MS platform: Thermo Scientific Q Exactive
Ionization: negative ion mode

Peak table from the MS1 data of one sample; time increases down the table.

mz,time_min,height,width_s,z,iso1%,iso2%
242.052,7.22,4.2e4,17,-,-,-
129.019,7.23,2.9e5,53,1,6,-
179.038,7.25,1.5e5,7,-,-,-
162.960,7.25,3.2e4,26,-,-,-
83.050,7.26,3.5e4,9,-,-,-
182.922,7.27,4.3e4,14,-,-,-
186.104,7.28,1.7e5,201,-,-,-
104.021,7.29,1.6e5,102,-,-,-
141.071,7.31,3.4e5,17,-,-,-
177.040,7.31,7.0e4,39,-,-,-
125.946,7.31,6.5e4,11,-,-,-
143.035,7.33,4.5e4,81,-,-,-
123.946,7.34,1.0e5,18,-,-,-
301.217,7.34,3.5e4,116,-,-,-
123.858,7.35,9.5e4,13,-,-,-
133.064,7.35,6.4e4,11,-,-,-
146.103,7.35,4.1e4,7,-,-,-
141.070,7.37,3.4e5,10,-,-,-
148.906,7.37,3.3e5,79,-,-,-
87.045,7.40,1.0e5,75,-,-,-
217.836,7.41,1.2e5,131,-,-,-
94.030,7.41,1.0e5,14,-,-,-
74.024,7.42,1.1e5,3,-,-,-
182.009,7.43,8.3e4,10,-,-,-
332.034,7.44,4.7e4,21,-,-,-
145.989,7.45,9.7e4,14,-,-,-
290.023,7.45,4.1e4,22,-,-,-
130.042,7.45,3.7e4,7,-,-,-
206.942,7.45,3.5e4,158,-,-,-
250.031,7.46,2.1e5,17,-,-,-
231.023,7.46,1.3e5,10,-,-,-
288.120,7.46,1.2e5,11,-,-,-
215.838,7.47,2.6e5,132,-,-,-
315.081,7.47,8.0e4,7,-,-,-
359.045,7.47,4.1e4,11,-,-,-
228.049,7.47,1.4e5,16,-,-,-
497.093,7.47,6.2e4,12,-,-,-
98.056,7.47,3.7e4,15,-,-,-
140.964,7.48,2.4e5,3,-,-,-
133.064,7.48,1.9e5,7,-,-,-
149.056,7.48,1.7e5,10,-,-,-
123.947,7.48,8.4e4,6,-,-,-
165.038,7.48,5.5e4,102,-,-,-
306.250,7.48,4.8e4,5,-,-,-
100.032,7.49,1.4e5,15,-,-,-
126.056,7.49,1.3e5,198,-,-,-
413.123,7.49,5.2e4,10,-,-,-
337.063,7.49,5.0e4,8,-,-,-
335.171,7.49,3.5e4,93,-,-,-
147.043,7.49,3.4e4,11,-,-,-
140.963,7.50,3.4e5,23,-,-,-
123.858,7.50,9.0e4,8,-,-,-
129.039,7.50,7.5e4,11,-,-,-
125.855,7.50,6.9e4,8,-,-,-
519.075,7.50,5.1e4,9,-,-,-
475.111,7.50,3.5e4,12,-,-,-
206.058,7.52,4.8e4,9,-,-,-
117.010,7.53,5.1e4,7,-,-,-
140.964,7.57,2.8e5,8,-,-,-
156.998,7.57,7.5e4,116,-,-,-
173.057,7.57,6.4e4,14,-,-,-
305.045,7.58,4.9e4,14,-,-,-
304.061,7.59,1.1e5,12,-,-,-
635.142,7.59,6.5e4,10,-,-,-
657.124,7.59,5.9e4,12,-,-,-
344.032,7.59,4.6e4,10,-,-,-
239.998,7.59,3.4e4,9,-,-,-
413.036,7.59,3.2e4,21,-,-,-
179.038,7.60,1.6e5,33,-,-,-
72.993,7.60,1.6e5,15,-,-,-
321.087,7.60,1.6e5,20,1,11,-
307.073,7.60,7.3e4,16,-,-,-
217.992,7.60,3.9e4,11,-,-,-
91.031,7.60,3.9e4,9,-,-,-
299.202,7.60,3.3e4,65,-,-,-
118.014,7.61,3.1e5,14,-,-,-
272.089,7.61,2.4e5,14,1,11,-
236.988,7.61,2.1e5,10,-,-,-
350.040,7.61,2.0e5,19,-,-,-
279.035,7.61,9.6e4,8,-,-,-
307.075,7.61,8.2e4,13,-,-,-
235.991,7.61,5.5e4,9,-,-,-
613.160,7.61,5.2e4,11,-,-,-
83.001,7.61,4.3e4,5,-,-,-
432.043,7.62,7.3e4,20,-,-,-
90.028,7.62,5.1e4,43,-,-,-
413.170,7.62,4.5e4,15,-,-,-
288.066,7.62,4.4e4,14,-,-,-
71.014,7.63,3.1e5,15,1,6,-
125.950,7.63,3.6e4,12,-,-,-
159.011,7.64,5.9e4,9,-,-,-
410.061,7.65,1.0e5,21,-,-,-
88.040,7.65,9.7e4,33,-,-,-
92.034,7.65,6.5e4,14,-,-,-
136.075,7.65,6.3e4,15,-,-,-
679.106,7.65,5.7e4,12,1,30,-
243.010,7.65,5.4e4,141,-,-,-
430.390,7.65,3.3e4,109,-,-,-
79.957,7.66,1.3e5,31,-,-,-
305.904,7.66,1.0e5,16,-,-,-
95.952,7.66,9.4e4,25,-,-,-
224.068,7.66,4.3e4,10,-,-,-
111.947,7.66,4.2e4,26,-,-,-
196.073,7.66,3.5e4,68,-,-,-
73.020,7.67,3.6e4,9,-,-,-
372.022,7.68,5.6e4,21,-,-,-
100.004,7.69,7.0e4,55,-,-,-
132.966,7.71,1.9e5,6,-,-,-
403.555,7.72,6.7e4,8,2,38,-
133.033,7.72,4.2e4,9,-,-,-
410.563,7.72,4.0e4,9,2,69,-
133.064,7.73,2.0e5,11,-,-,-
135.040,7.74,9.1e4,20,-,-,-
141.071,7.75,3.2e5,7,-,-,-
123.859,7.76,5.3e4,9,-,-,-
123.947,7.81,6.7e4,6,-,-,-
267.066,7.81,3.4e4,7,-,-,-
125.855,7.82,4.1e4,8,-,-,-
83.001,7.82,3.5e4,8,-,-,-
140.963,7.86,3.1e5,11,1,5,-
83.001,7.86,4.9e4,10,-,-,-
141.071,7.88,2.5e5,2,-,-,-
141.070,7.91,3.1e5,3,-,-,-
182.043,7.94,4.5e4,9,-,-,-
142.051,7.95,4.7e4,35,-,-,-
141.070,7.98,3.1e5,10,1,5,-
125.946,7.99,5.1e4,12,-,-,-
270.942,8.00,5.1e4,44,-,-,-
162.960,8.00,3.7e4,44,-,-,-
132.966,8.01,5.6e4,17,-,-,-
83.049,8.01,3.8e4,8,-,-,-
141.071,8.02,2.6e5,4,-,-,-
225.796,8.02,8.0e4,44,-,-,-
394.135,8.02,4.3e4,8,-,-,-
143.991,8.03,1.5e5,86,-,-,-
157.872,8.04,1.1e5,47,-,-,-
310.935,8.04,3.1e4,37,-,-,-
155.874,8.05,3.0e5,51,-,-,-
140.963,8.07,2.9e5,9,-,-,-
140.964,8.12,2.9e5,3,-,-,-
141.070,8.13,3.3e5,3,-,-,-
141.071,8.14,2.9e5,6,-,-,-
159.869,8.15,5.0e4,47,-,-,-
125.946,8.15,4.8e4,5,-,-,-
245.845,8.15,4.5e4,49,-,-,-
221.800,8.17,1.4e5,46,-,-,-
217.108,8.17,4.1e4,4,-,-,-
228.932,8.17,3.8e4,29,-,-,-
223.798,8.18,1.6e5,43,-,-,-
204.971,8.19,1.2e5,92,-,-,-
84.028,8.20,1.3e5,191,-,-,-
242.176,8.20,8.0e4,160,-,-,-
123.947,8.20,7.4e4,8,-,-,-
175.036,8.20,3.7e4,7,-,-,-
141.070,8.21,3.5e5,5,-,-,-
328.984,8.23,4.6e4,55,-,-,-
286.974,8.24,5.8e4,40,-,-,-
217.108,8.24,4.9e4,15,-,-,-
238.877,8.24,4.8e4,54,-,-,-
243.027,8.25,3.2e4,9,-,-,-
140.963,8.26,3.6e5,12,-,-,-
179.038,8.26,1.6e5,27,-,-,-
277.129,8.26,9.0e4,159,-,-,-
123.858,8.26,7.7e4,20,-,-,-
125.855,8.26,5.9e4,21,-,-,-
83.001,8.26,5.8e4,21,-,-,-
219.562,8.26,4.8e4,5,-,-,-
302.534,8.26,4.8e4,7,-,-,-
138.860,8.26,3.3e4,34,-,-,-
120.987,8.26,3.2e4,134,-,-,-
382.550,8.28,3.5e5,7,-,-,-
403.556,8.28,2.4e5,6,2,29,-
606.074,8.28,1.4e5,9,1,23,-
413.124,8.28,7.6e4,5,-,-,-
206.058,8.28,7.1e4,5,-,-,-
125.946,8.28,5.6e4,5,-,-,-
304.115,8.29,1.2e5,9,-,-,-
383.052,8.29,7.2e4,6,-,-,-
301.166,8.29,3.6e4,65,-,-,-
173.956,8.30,2.4e5,58,-,-,-
247.843,8.30,4.9e4,45,-,-,-
253.086,8.32,3.4e4,9,-,-,-
179.038,8.33,1.6e5,5,-,-,-
335.065,8.34,6.4e4,7,-,-,-
203.067,8.34,3.5e4,7,-,-,-
141.071,8.35,3.4e5,9,1,5,-
247.119,8.35,3.3e4,160,-,-,-
270.003,8.36,1.9e5,59,-,-,-
224.803,8.36,1.8e5,54,-,-,-
226.801,8.36,8.6e4,48,-,-,-
271.998,8.36,7.3e4,60,-,-,-
136.862,8.38,6.3e4,38,-,-,-
136.863,8.39,1.7e5,42,-,-,-
180.924,8.39,1.3e5,28,-,-,-
151.026,8.39,7.5e4,58,-,-,-
118.942,8.39,7.4e4,8,-,-,-
97.960,8.39,4.9e4,7,-,-,-
134.865,8.40,3.6e5,48,-,-,-
98.956,8.40,3.2e5,6,-,-,-
200.945,8.40,2.5e5,7,-,-,-
